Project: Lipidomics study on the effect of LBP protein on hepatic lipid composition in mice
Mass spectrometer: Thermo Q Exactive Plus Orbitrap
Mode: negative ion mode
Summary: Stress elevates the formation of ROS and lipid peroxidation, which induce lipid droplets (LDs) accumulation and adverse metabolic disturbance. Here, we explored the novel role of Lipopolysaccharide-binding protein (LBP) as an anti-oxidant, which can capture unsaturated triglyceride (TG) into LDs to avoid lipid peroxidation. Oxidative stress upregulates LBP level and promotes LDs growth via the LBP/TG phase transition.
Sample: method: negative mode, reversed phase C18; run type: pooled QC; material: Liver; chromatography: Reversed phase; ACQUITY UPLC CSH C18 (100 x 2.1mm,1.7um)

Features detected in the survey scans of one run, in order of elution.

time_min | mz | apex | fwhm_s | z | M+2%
1.10 | 365.1967 | 9.6e4 | 14 | - | -
1.10 | 612.3205 | 9.3e4 | 8 | - | -
1.10 | 558.3101 | 8.9e4 | 8 | - | -
1.10 | 251.1286 | 8.3e4 | 11 | - | -
1.10 | 209.1177 | 8.2e4 | 20 | - | -
1.10 | 510.2286 | 7.9e4 | 7 | - | -
1.10 | 543.2566 | 7.5e4 | 9 | - | -
1.12 | 475.2677 | 8.3e5 | 12 | 1 | -
1.12 | 577.3387 | 7.8e5 | 9 | 1 | -
1.12 | 393.2288 | 3.4e5 | 12 | - | -
1.12 | 679.3695 | 3.2e5 | 11 | - | -
1.12 | 301.1080 | 2.0e5 | 9 | - | -
1.12 | 473.2523 | 1.9e5 | 7 | 1 | -
1.12 | 281.1077 | 1.6e5 | 12 | - | -
1.12 | 543.3196 | 1.5e5 | 9 | - | -
1.12 | 285.1132 | 1.3e5 | 8 | - | -
1.12 | 229.1441 | 1.3e5 | 15 | - | -
1.12 | 291.0706 | 1.0e5 | 9 | - | -
1.12 | 516.8186 | 1.0e5 | 12 | - | -
1.12 | 519.2785 | 9.5e4 | 9 | - | -
1.15 | 243.9678 | 1.1e6 | 24 | - | -
1.15 | 277.0734 | 8.3e5 | 28 | - | -
1.15 | 374.2447 | 4.5e5 | 9 | 1 | -
1.15 | 489.2255 | 3.3e5 | 11 | 1 | -
1.15 | 267.1601 | 3.0e5 | 16 | - | -
1.15 | 464.2764 | 2.9e5 | 8 | - | -
1.15 | 559.2299 | 2.5e5 | 8 | - | -
1.15 | 327.2176 | 2.5e5 | 16 | - | -
1.15 | 253.0867 | 2.5e5 | 9 | - | -
1.15 | 575.2036 | 2.1e5 | 9 | - | -
1.15 | 413.1951 | 1.6e5 | 8 | - | -
1.15 | 532.2975 | 1.5e5 | 11 | - | -
1.15 | 227.1286 | 1.4e5 | 15 | - | -
1.15 | 651.4121 | 1.3e5 | 8 | - | -
1.15 | 489.3223 | 1.3e5 | 11 | - | -
1.15 | 296.8821 | 1.2e5 | 9 | - | -
1.15 | 488.2377 | 1.2e5 | 7 | - | -
1.15 | 377.1967 | 9.6e4 | 11 | - | -
1.15 | 412.1972 | 9.1e4 | 11 | - | -
1.15 | 201.1352 | 8.1e4 | 20 | - | -
1.17 | 420.2505 | 6.6e5 | 9 | 1 | -
1.17 | 377.2333 | 3.1e5 | 14 | 1 | -
1.17 | 331.1914 | 2.7e5 | 12 | 1 | -
1.17 | 458.2034 | 2.6e5 | 15 | - | -
1.17 | 477.2260 | 1.2e5 | 8 | - | -
1.17 | 297.2433 | 1.2e5 | 27 | - | -
1.17 | 628.3265 | 1.2e5 | 16 | - | -
1.17 | 253.1443 | 1.2e5 | 14 | - | -
1.17 | 502.2295 | 1.1e5 | 12 | - | -
1.17 | 217.0119 | 1.1e5 | 14 | - | -
1.17 | 513.3432 | 1.0e5 | 9 | - | -
1.17 | 279.1023 | 9.9e4 | 8 | - | -
1.17 | 448.8312 | 9.8e4 | 9 | - | -
1.17 | 439.2698 | 9.8e4 | 8 | - | -
1.17 | 347.1860 | 9.1e4 | 12 | - | -
1.17 | 507.2059 | 8.8e4 | 8 | - | -
1.17 | 463.3066 | 7.6e4 | 11 | - | -
1.19 | 393.2647 | 9.8e5 | 9 | 1 | -
1.19 | 395.2436 | 2.2e5 | 11 | - | -
1.19 | 375.2174 | 1.5e5 | 14 | - | -
1.19 | 567.2949 | 1.3e5 | 12 | - | -
1.19 | 572.1808 | 1.0e5 | 14 | 1 | -
1.19 | 279.2327 | 1.0e5 | 26 | - | -
1.19 | 395.2068 | 9.2e4 | 15 | - | -
1.19 | 355.2491 | 7.9e4 | 14 | - | -
1.19 | 373.2019 | 7.8e4 | 10 | - | -
1.19 | 371.0225 | 7.6e4 | 5 | - | -
1.21 | 534.2276 | 1.1e6 | 11 | 1 | 10
1.21 | 236.0781 | 9.6e5 | 11 | 1 | 9
1.21 | 353.2333 | 8.2e5 | 14 | 1 | -
1.21 | 501.3228 | 8.1e5 | 11 | 1 | -
1.21 | 351.2176 | 3.9e5 | 16 | 1 | -
1.21 | 459.2029 | 3.8e5 | 14 | 1 | -
1.21 | 540.2731 | 2.6e5 | 15 | 1 | -
1.21 | 304.0471 | 2.4e5 | 10 | - | -
1.21 | 333.2071 | 2.4e5 | 22 | - | -
1.21 | 349.2020 | 2.3e5 | 18 | - | -
1.21 | 276.0772 | 2.0e5 | 28 | - | -
1.21 | 255.1600 | 1.4e5 | 14 | - | -
1.21 | 445.2962 | 1.4e5 | 11 | - | -
1.21 | 473.2035 | 1.2e5 | 11 | - | -
1.21 | 329.1758 | 1.2e5 | 12 | - | -
1.21 | 815.5683 | 1.2e5 | 10 | - | -
1.21 | 223.1335 | 1.1e5 | 14 | - | -
1.21 | 325.2020 | 1.0e5 | 22 | - | -
1.21 | 379.2489 | 8.9e4 | 14 | - | -
1.21 | 261.1494 | 8.8e4 | 11 | - | -
1.21 | 438.2942 | 8.3e4 | 5 | - | -
1.24 | 267.1138 | 1.0e6 | 9 | 1 | -
1.24 | 236.1051 | 6.5e5 | 9 | 1 | -
1.24 | 431.1839 | 5.7e5 | 11 | 1 | -
1.24 | 474.1979 | 4.6e5 | 11 | 1 | -
1.24 | 257.1757 | 4.0e5 | 12 | - | -
1.24 | 309.1720 | 2.2e5 | 15 | - | -
1.24 | 287.2226 | 2.0e5 | 20 | - | -
1.24 | 471.3119 | 2.0e5 | 12 | - | -
1.24 | 297.1527 | 2.0e5 | 11 | - | -
1.24 | 681.3859 | 1.9e5 | 10 | - | -
1.24 | 426.1922 | 1.5e5 | 11 | - | -
1.24 | 465.3220 | 1.4e5 | 14 | - | -
1.24 | 286.9629 | 1.4e5 | 16 | - | -
1.24 | 601.2473 | 1.4e5 | 16 | - | -
1.24 | 377.1373 | 1.3e5 | 7 | - | -
1.24 | 358.2056 | 1.3e5 | 9 | - | -
1.24 | 473.3270 | 1.2e5 | 12 | - | -
1.24 | 361.1637 | 1.1e5 | 11 | - | -
1.24 | 307.1913 | 1.1e5 | 19 | - | -
1.24 | 211.1336 | 1.0e5 | 19 | - | -
1.24 | 503.2293 | 1.0e5 | 12 | - | -
1.24 | 527.3227 | 9.5e4 | 19 | - | -
1.24 | 604.3262 | 9.4e4 | 14 | - | -
1.24 | 317.1756 | 9.1e4 | 15 | - | -
1.24 | 512.2179 | 8.7e4 | 12 | - | -
1.24 | 372.1844 | 8.7e4 | 14 | - | -
1.24 | 281.1758 | 8.1e4 | 11 | - | -
1.26 | 311.2227 | 1.3e6 | 14 | - | -
1.26 | 239.1286 | 1.1e6 | 9 | 1 | -
1.26 | 335.2227 | 6.9e5 | 19 | 1 | -
1.26 | 371.2437 | 3.7e5 | 9 | - | -
1.26 | 221.1543 | 3.6e5 | 11 | 1 | -
1.26 | 397.2230 | 2.8e5 | 14 | - | -
1.26 | 220.1464 | 1.8e5 | 8 | - | -
1.26 | 497.3488 | 1.6e5 | 11 | 1 | -
1.26 | 475.2103 | 1.5e5 | 9 | - | -
1.26 | 588.1757 | 1.4e5 | 11 | - | -
1.26 | 325.0785 | 9.6e4 | 10 | - | -
1.26 | 263.1651 | 8.7e4 | 14 | - | -
1.28 | 408.2217 | 3.3e5 | 11 | - | -
1.28 | 243.1963 | 1.1e5 | 16 | - | -
1.28 | 243.1599 | 7.8e4 | 23 | - | -
1.28 | 477.3222 | 7.4e4 | 14 | - | -
1.31 | 511.2142 | 2.4e5 | 14 | - | -
1.31 | 244.9680 | 1.4e5 | 22 | - | -
1.31 | 517.3171 | 1.3e5 | 18 | 1 | -
1.31 | 363.2439 | 9.3e4 | 7 | - | -
1.31 | 381.2266 | 7.4e4 | 14 | - | -
1.33 | 384.2214 | 4.9e5 | 11 | 1 | -
1.33 | 309.2070 | 4.0e5 | 24 | - | -
1.33 | 213.1492 | 2.2e5 | 12 | - | -
1.33 | 664.0659 | 1.7e5 | 11 | 1 | -
1.33 | 249.1494 | 1.6e5 | 12 | - | -
1.33 | 578.3109 | 8.7e4 | 11 | - | -
1.33 | 397.1999 | 8.6e4 | 8 | - | -
1.35 | 483.2958 | 8.4e4 | 8 | - | -
1.35 | 277.1810 | 7.6e4 | 12 | - | -
1.37 | 311.1686 | 8.7e5 | 12 | 1 | 5
1.37 | 279.1964 | 2.9e5 | 12 | - | -
1.37 | 356.9140 | 1.3e5 | 15 | - | -
1.37 | 669.0655 | 9.6e4 | 11 | - | -
1.40 | 434.2371 | 8.1e5 | 22 | - | -
1.40 | 610.3158 | 6.4e5 | 11 | 1 | -
1.40 | 265.1233 | 6.0e5 | 9 | 1 | -
1.40 | 432.2209 | 3.3e5 | 12 | 1 | -
1.42 | 555.2733 | 3.6e5 | 15 | 1 | -
1.42 | 536.2995 | 3.4e5 | 11 | - | -
1.42 | 595.2896 | 1.3e5 | 8 | - | -
1.42 | 324.2002 | 1.2e5 | 11 | - | -
1.42 | 580.3264 | 8.6e4 | 23 | - | -
1.42 | 526.2939 | 8.1e4 | 6 | - | -
1.44 | 522.2625 | 1.2e6 | 12 | 1 | -
1.44 | 360.2212 | 6.3e5 | 14 | - | -
1.44 | 363.2545 | 5.3e5 | 11 | 1 | -
1.44 | 421.2259 | 2.0e5 | 14 | - | -
1.44 | 315.1964 | 1.7e5 | 11 | - | -
1.44 | 389.2696 | 1.6e5 | 11 | - | -
1.44 | 261.9784 | 1.6e5 | 24 | - | -
1.44 | 339.2540 | 1.6e5 | 8 | - | -
1.44 | 502.2937 | 1.4e5 | 5 | - | -
1.44 | 353.2002 | 1.1e5 | 8 | - | -
1.44 | 485.3291 | 1.1e5 | 5 | - | -
1.46 | 239.1650 | 7.7e5 | 11 | 1 | -
1.46 | 531.2730 | 4.0e5 | 10 | - | -
1.46 | 215.1648 | 3.6e5 | 11 | - | -
1.46 | 484.3284 | 1.2e5 | 7 | - | -
1.46 | 561.2716 | 1.1e5 | 5 | - | -
1.46 | 495.2525 | 8.0e4 | 5 | - | -
1.49 | 315.2539 | 1.4e6 | 9 | 1 | -
1.49 | 317.2120 | 1.3e6 | 12 | 1 | -
1.49 | 391.2855 | 1.0e6 | 11 | 1 | -
1.49 | 285.2070 | 9.6e5 | 11 | - | -
1.49 | 602.3033 | 4.4e5 | 9 | - | -
1.49 | 483.3118 | 4.1e5 | 8 | - | -
1.49 | 437.2906 | 3.3e5 | 7 | - | -
1.49 | 691.3399 | 3.0e5 | 7 | - | -
1.49 | 477.2495 | 1.1e5 | 7 | - | -
1.51 | 696.2924 | 1.1e6 | 8 | 1 | -
1.51 | 680.3178 | 9.4e5 | 9 | 1 | -
1.51 | 686.3316 | 5.6e5 | 12 | - | -
1.51 | 341.2121 | 5.2e5 | 9 | - | -
1.51 | 656.3555 | 4.1e5 | 8 | - | -
1.51 | 449.3273 | 2.3e5 | 6 | - | -
1.51 | 342.2156 | 2.2e5 | 6 | - | -
1.53 | 592.2666 | 1.1e6 | 12 | 1 | -
1.53 | 608.2398 | 5.7e5 | 9 | - | -
1.55 | 341.1790 | 5.9e5 | 13 | - | -
1.55 | 704.3408 | 5.5e5 | 6 | - | -
1.55 | 672.2914 | 4.9e5 | 8 | - | -
1.55 | 291.1965 | 3.2e5 | 8 | - | -
1.55 | 653.3024 | 2.8e5 | 9 | - | -
1.58 | 768.3481 | 1.1e6 | 12 | 1 | -
1.58 | 283.1913 | 5.2e5 | 15 | - | -
1.58 | 395.1533 | 5.0e5 | 17 | - | -
1.60 | 233.1544 | 4.8e5 | 20 | - | -
1.60 | 648.2927 | 4.2e5 | 10 | 1 | -
1.62 | 552.2730 | 8.2e5 | 6 | - | -
1.62 | 328.2362 | 5.4e5 | 12 | - | -
1.62 | 241.1807 | 5.3e5 | 9 | - | -
1.62 | 524.4945 | 4.9e5 | 9 | - | -
1.62 | 447.2515 | 2.6e5 | 18 | - | -
1.64 | 744.3486 | 8.7e5 | 14 | - | -
1.64 | 301.2186 | 8.1e5 | 14 | - | -
1.64 | 345.2435 | 6.1e5 | 17 | - | -
1.64 | 524.0521 | 3.0e5 | 9 | - | -
1.64 | 554.3031 | 2.7e5 | 14 | - | -
1.66 | 303.2328 | 1.4e6 | 13 | 1 | -
1.66 | 279.2329 | 9.3e5 | 16 | - | -
1.66 | 568.2667 | 9.3e5 | 17 | - | -
1.66 | 267.1965 | 8.7e5 | 13 | - | -
1.66 | 297.2433 | 8.2e5 | 16 | - | -
1.68 | 600.2043 | 1.2e6 | 12 | - | -
1.68 | 440.2445 | 8.3e5 | 12 | - | -
1.68 | 977.5644 | 7.0e5 | 9 | - | -
1.68 | 461.2676 | 3.3e5 | 8 | - | -
1.71 | 355.1947 | 7.9e5 | 10 | - | -
1.71 | 680.3432 | 2.9e5 | 6 | - | -
1.73 | 995.6109 | 1.0e6 | 12 | 1 | -
1.75 | 528.2729 | 7.1e5 | 10 | 1 | -
1.75 | 480.2733 | 3.9e5 | 12 | - | -
1.77 | 544.2663 | 6.4e5 | 14 | 1 | -
1.77 | 414.2653 | 5.8e5 | 9 | - | -
1.77 | 720.3484 | 4.4e5 | 9 | - | -
1.77 | 334.2388 | 2.8e5 | 5 | - | -
1.77 | 340.2491 | 2.3e5 | 9 | - | -
1.77 | 318.2155 | 2.2e5 | 12 | - | -
1.77 | 216.9968 | 1.6e5 | 10 | - | -
1.82 | 552.3312 | 1.0e6 | 12 | 1 | -
1.82 | 438.2624 | 7.8e5 | 12 | 1 | -
1.82 | 243.1963 | 5.3e5 | 13 | - | -
1.82 | 390.2651 | 5.1e5 | 12 | - | -
1.82 | 525.3653 | 3.0e5 | 8 | - | -
1.82 | 490.2954 | 2.6e5 | 16 | - | -
1.84 | 535.3048 | 2.9e5 | 10 | - | -
1.84 | 489.2782 | 2.7e5 | 7 | - | -
1.84 | 243.9679 | 1.6e5 | 12 | - | -
1.84 | 294.1789 | 1.2e5 | 7 | - | -
1.86 | 355.0888 | 1.6e5 | 5 | - | -
1.88 | 289.0678 | 1.7e5 | 8 | - | -
1.88 | 215.1286 | 1.1e5 | 5 | - | -
1.90 | 616.3635 | 1.1e6 | 13 | 1 | -
1.90 | 384.2545 | 9.3e5 | 11 | 1 | -
1.90 | 392.2919 | 4.7e5 | 12 | - | -
1.90 | 428.2808 | 3.9e5 | 14 | - | -
1.90 | 431.2648 | 3.5e5 | 12 | - | -
1.90 | 401.1421 | 1.8e5 | 7 | - | -
1.90 | 353.2124 | 1.3e5 | 7 | - | -
1.93 | 464.2784 | 9.3e5 | 9 | - | -
1.93 | 369.3121 | 8.4e5 | 13 | 1 | -
1.93 | 539.2499 | 8.1e5 | 11 | - | -
1.93 | 1059.6644 | 4.6e5 | 9 | 1 | -
1.93 | 971.6110 | 4.5e5 | 14 | 1 | -
1.93 | 383.3279 | 4.4e5 | 16 | 1 | -
1.93 | 348.2543 | 3.4e5 | 11 | - | -
1.93 | 270.2154 | 2.4e5 | 12 | - | -
1.95 | 530.3019 | 7.2e5 | 16 | 1 | 55
1.95 | 540.2535 | 6.9e5 | 11 | - | -
1.95 | 423.2520 | 5.7e5 | 9 | - | -
1.95 | 1103.6513 | 4.4e5 | 9 | 1 | -
1.95 | 418.3078 | 4.0e5 | 11 | - | -
1.95 | 409.3437 | 3.2e5 | 8 | - | -
1.95 | 654.3081 | 2.7e5 | 7 | - | -
1.95 | 557.3205 | 2.6e5 | 11 | - | -
1.97 | 442.2965 | 9.5e5 | 13 | 1 | -
1.97 | 380.2806 | 8.0e5 | 12 | - | -
1.97 | 584.3583 | 4.7e5 | 16 | - | -
1.97 | 449.2712 | 4.5e5 | 5 | - | -
1.97 | 310.2387 | 3.6e5 | 9 | - | -
1.97 | 624.3516 | 2.6e5 | 9 | - | -
1.97 | 444.3324 | 2.2e5 | 8 | - | -
1.99 | 269.2121 | 1.1e6 | 15 | - | -
1.99 | 1530.9965 | 1.1e6 | 8 | 1 | 38
1.99 | 360.2545 | 7.4e5 | 12 | 1 | -
1.99 | 460.2827 | 7.0e5 | 11 | 1 | -
1.99 | 395.3281 | 6.9e5 | 12 | - | -
1.99 | 540.5557 | 6.6e5 | 13 | - | -
1.99 | 540.0930 | 4.9e5 | 11 | - | -
1.99 | 301.2195 | 4.6e5 | 22 | - | -
1.99 | 404.2807 | 3.8e5 | 9 | - | -
1.99 | 624.2932 | 3.7e5 | 13 | - | -
2.01 | 540.1018 | 7.1e5 | 13 | - | -
2.01 | 1557.0077 | 4.8e5 | 8 | 1 | -
2.01 | 457.2807 | 4.8e5 | 12 | - | -
2.01 | 540.5701 | 4.4e5 | 13 | - | -
2.04 | 398.2696 | 1.3e6 | 9 | 1 | -
2.04 | 1442.9434 | 8.8e5 | 8 | 1 | -
2.04 | 670.2896 | 4.2e5 | 17 | - | -
2.04 | 583.3358 | 3.7e5 | 11 | - | -
2.04 | 470.3486 | 3.0e5 | 15 | - | -
2.06 | 452.3079 | 1.3e6 | 12 | - | -
2.06 | 437.2675 | 6.6e5 | 10 | - | -
2.06 | 573.3906 | 6.3e5 | 12 | - | -
2.06 | 1400.8950 | 4.2e5 | 8 | - | -
2.06 | 1087.6946 | 4.0e5 | 12 | - | -
2.08 | 345.2433 | 6.2e5 | 11 | - | -
2.08 | 324.2544 | 5.3e5 | 12 | - | -
2.08 | 536.2983 | 2.5e5 | 12 | - | -
2.10 | 696.3475 | 1.3e6 | 11 | 1 | -
2.10 | 610.3375 | 1.0e6 | 12 | 1 | -
2.10 | 507.3287 | 5.6e5 | 15 | - | -
2.10 | 632.3428 | 4.8e5 | 9 | - | -
2.10 | 1468.9582 | 2.9e5 | 11 | - | -
2.12 | 552.2032 | 1.4e6 | 12 | 1 | -
2.12 | 301.2246 | 5.0e5 | 17 | - | -
2.12 | 634.3342 | 3.4e5 | 23 | - | -
2.15 | 999.6433 | 8.8e5 | 11 | 1 | -
2.15 | 1088.5769 | 2.6e5 | 7 | - | -
2.15 | 437.2476 | 2.5e5 | 9 | - | -
2.15 | 582.2364 | 2.4e5 | 12 | - | -
2.17 | 520.2660 | 1.3e6 | 15 | - | -
2.17 | 544.2676 | 1.7e5 | 20 | - | -
2.19 | 458.2734 | 1.4e6 | 10 | 1 | -
2.19 | 374.2698 | 1.2e6 | 11 | 1 | -
2.19 | 390.2682 | 1.1e6 | 10 | - | -
2.19 | 578.2204 | 8.0e5 | 11 | 1 | -
2.19 | 499.2872 | 7.1e5 | 16 | - | -
2.19 | 400.2863 | 2.9e5 | 4 | - | -
2.19 | 501.1941 | 2.6e5 | 11 | - | -
2.19 | 514.2839 | 2.6e5 | 30 | - | -
2.19 | 619.2221 | 1.9e5 | 7 | - | -
2.22 | 592.3625 | 1.4e6 | 12 | 1 | -
2.22 | 599.3208 | 1.3e6 | 12 | 1 | -
2.22 | 795.2745 | 1.1e6 | 10 | 1 | -
2.22 | 524.3357 | 1.0e6 | 10 | 1 | -
2.22 | 281.2484 | 7.9e5 | 19 | 1 | -
2.22 | 375.1266 | 7.5e5 | 8 | 1 | -
2.22 | 722.3640 | 4.8e5 | 11 | - | -
2.22 | 489.2783 | 3.6e5 | 10 | - | -
2.22 | 953.5621 | 3.4e5 | 6 | 1 | -
2.22 | 1114.5917 | 2.6e5 | 6 | - | -
2.22 | 658.3580 | 2.0e5 | 11 | - | -
2.22 | 979.5786 | 1.9e5 | 11 | - | -
2.22 | 485.3383 | 1.7e5 | 6 | - | -
2.22 | 385.2605 | 1.7e5 | 10 | - | -
2.22 | 562.2552 | 1.6e5 | 10 | - | -
2.24 | 319.2277 | 1.2e6 | 22 | 1 | -
2.24 | 546.2817 | 1.1e6 | 15 | 1 | -
2.24 | 705.4910 | 4.9e5 | 8 | 1 | -
2.24 | 729.4920 | 3.5e5 | 7 | - | -
2.24 | 608.2531 | 2.4e5 | 11 | - | -
2.24 | 376.2860 | 1.3e5 | 8 | - | -
2.26 | 407.2566 | 2.1e5 | 11 | - | -
2.26 | 477.1946 | 1.9e5 | 9 | - | -
2.26 | 399.1273 | 1.7e5 | 5 | - | -
2.26 | 614.2698 | 1.7e5 | 12 | - | -
2.26 | 216.9968 | 1.3e5 | 39 | - | -
2.26 | 594.3420 | 1.1e5 | 9 | - | -
2.28 | 475.2876 | 3.4e5 | 11 | - | -
2.28 | 508.3035 | 2.7e5 | 14 | - | -
2.28 | 325.1111 | 2.3e5 | 11 | - | -
2.28 | 425.2723 | 1.5e5 | 5 | - | -
2.31 | 526.3515 | 1.1e6 | 12 | 1 | -
2.31 | 321.2435 | 2.0e5 | 27 | - | -
2.31 | 550.3518 | 1.6e5 | 12 | - | -
2.31 | 987.6438 | 1.5e5 | 11 | - | -
2.33 | 434.2734 | 1.2e6 | 14 | 1 | -
2.33 | 368.2804 | 1.1e6 | 15 | 1 | -
2.33 | 655.4218 | 4.7e5 | 14 | 1 | -
2.33 | 681.4914 | 4.5e5 | 9 | 1 | -
2.33 | 494.3257 | 2.5e5 | 13 | 1 | -
2.33 | 691.3987 | 2.0e5 | 8 | - | -
2.33 | 361.1328 | 1.6e5 | 8 | - | -
2.33 | 530.3016 | 9.4e4 | 5 | - | -
2.35 | 418.2965 | 1.3e6 | 11 | 1 | -
2.35 | 657.4919 | 8.7e5 | 12 | 1 | -
2.35 | 356.2807 | 7.4e5 | 15 | 1 | -
2.35 | 425.1424 | 3.4e5 | 11 | 1 | -
2.35 | 701.4272 | 2.4e5 | 12 | 1 | -
2.35 | 656.4953 | 2.3e5 | 11 | - | -
2.35 | 498.1930 | 2.2e5 | 12 | - | -
2.35 | 469.1893 | 1.3e5 | 5 | - | -
2.35 | 622.3347 | 1.3e5 | 12 | - | -
2.35 | 459.1182 | 1.2e5 | 9 | - | -
2.35 | 414.3012 | 1.1e5 | 12 | - | -
2.35 | 443.3008 | 7.8e4 | 21 | - | -
2.37 | 450.2910 | 7.7e5 | 15 | - | -
2.37 | 325.2174 | 3.0e5 | 12 | - | -
2.37 | 399.2751 | 2.4e5 | 13 | - | -
2.37 | 427.2673 | 1.6e5 | 15 | - | -
2.37 | 806.4646 | 1.4e5 | 8 | 1 | -
2.37 | 380.1294 | 1.2e5 | 5 | - | -
2.37 | 739.5336 | 8.9e4 | 12 | - | -
2.37 | 229.1441 | 8.0e4 | 24 | - | -
2.40 | 351.1268 | 1.1e6 | 11 | 1 | -
2.40 | 396.1249 | 2.3e5 | 11 | 1 | -
2.40 | 504.2720 | 1.6e5 | 12 | - | -
2.40 | 596.3574 | 1.3e5 | 11 | 1 | -
2.40 | 451.2000 | 1.0e5 | 15 | - | -
2.40 | 215.0322 | 9.6e4 | 19 | - | -
2.40 | 614.3402 | 9.3e4 | 23 | - | -
2.40 | 391.2255 | 8.0e4 | 23 | - | -
2.40 | 515.2870 | 7.8e4 | 11 | - | -
